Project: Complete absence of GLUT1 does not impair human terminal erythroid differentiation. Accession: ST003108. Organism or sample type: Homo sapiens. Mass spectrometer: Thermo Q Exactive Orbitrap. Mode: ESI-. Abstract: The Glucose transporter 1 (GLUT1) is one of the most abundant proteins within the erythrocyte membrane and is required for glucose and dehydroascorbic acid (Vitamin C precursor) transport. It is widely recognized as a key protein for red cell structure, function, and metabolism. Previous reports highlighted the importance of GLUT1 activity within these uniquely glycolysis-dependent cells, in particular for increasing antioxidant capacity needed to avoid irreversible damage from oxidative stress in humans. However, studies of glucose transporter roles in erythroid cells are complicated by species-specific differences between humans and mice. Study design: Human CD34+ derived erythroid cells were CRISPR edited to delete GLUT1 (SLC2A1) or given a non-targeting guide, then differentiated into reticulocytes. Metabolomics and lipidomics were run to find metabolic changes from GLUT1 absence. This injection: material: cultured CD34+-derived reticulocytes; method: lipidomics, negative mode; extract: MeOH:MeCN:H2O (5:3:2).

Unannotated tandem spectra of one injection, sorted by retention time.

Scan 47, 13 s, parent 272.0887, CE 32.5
#M/Z Abundance
58.0283 0.099
74.0234 0.160
86.0233 0.078
89.1146 0.050
92.1012 0.069
99.0552 0.224
101.0702 0.049
128.0340 0.610
143.0449 1.000
146.0448 0.081
179.0458 0.090
181.0614 0.051
209.9070 0.051
210.0880 0.116

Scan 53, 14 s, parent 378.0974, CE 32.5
#M/Z Abundance
55.0408 0.195
58.9181 0.211
92.1004 0.418
92.9266 0.831
94.9236 0.337
128.0340 0.392
143.0449 1.000
246.7382 0.256
272.0893 0.318

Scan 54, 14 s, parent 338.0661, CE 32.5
#M/Z Abundance
78.0715 0.387
83.0276 0.578
92.1022 0.753
92.9264 0.676
103.8851 0.523
128.0338 1.000
152.9392 0.528
283.8541 0.536

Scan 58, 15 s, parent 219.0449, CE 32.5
#M/Z Abundance
51.0143 0.033
59.0123 0.079
71.0125 0.051
83.8963 0.036
85.0280 0.042
88.8722 0.036
89.0230 0.130
92.9265 0.093
101.0231 0.154
161.0448 0.045
163.0601 0.062
181.0709 1.000
219.0446 0.160

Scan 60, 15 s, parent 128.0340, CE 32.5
#M/Z Abundance
82.0283 0.028
84.0440 0.007
128.0340 1.000

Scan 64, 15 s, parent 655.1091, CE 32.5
#M/Z Abundance
59.8994 0.052
92.9266 1.000
94.9235 0.583
102.1254 0.051
116.9699 0.079
150.8860 0.135
152.8832 0.126
208.8447 0.132
210.8428 0.150
212.8396 0.064
266.8038 0.133
268.8013 0.226
292.8468 0.058
400.3234 0.069

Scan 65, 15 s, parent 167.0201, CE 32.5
#M/Z Abundance
59.0123 0.011
68.9943 0.025
69.0079 0.037
78.9574 0.010
85.0279 0.066
92.9265 0.708
96.0189 0.097
97.0027 0.019
108.9004 0.033
124.0139 0.613
142.0247 0.018
167.0200 1.000

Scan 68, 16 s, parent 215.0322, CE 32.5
#M/Z Abundance
59.0123 1.000
71.0124 0.394
89.0229 0.786
90.0668 0.252
92.0996 0.317
94.9234 0.310
116.9714 0.349
187.8212 0.368
215.0324 0.544

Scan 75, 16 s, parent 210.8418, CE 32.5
#M/Z Abundance
59.0123 0.059
71.0124 0.040
89.0229 0.022
92.0985 0.018
92.9265 0.957
94.9236 1.000
101.0231 0.062
121.1300 0.019
122.8954 0.018
128.0349 0.017
129.0543 0.127
179.0691 0.019

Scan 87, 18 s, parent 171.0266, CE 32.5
#M/Z Abundance
59.0124 0.121
71.0124 0.061
73.0280 0.026
78.9576 0.100
89.0229 1.000
92.0989 0.021
92.1037 0.012
96.9682 0.154
99.0801 0.044
111.0801 0.040
122.9416 0.012
127.0751 0.034
127.1118 0.043
153.0909 0.066

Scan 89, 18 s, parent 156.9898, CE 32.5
#M/Z Abundance
59.0123 1.000
78.9575 0.026
96.9681 0.063
113.0959 0.011

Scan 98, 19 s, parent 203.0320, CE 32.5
#M/Z Abundance
57.0332 0.040
59.0123 0.164
72.0076 0.039
92.0998 0.142
121.0281 1.000
145.0597 0.045
145.0968 0.170
160.8918 0.072
164.0752 0.037
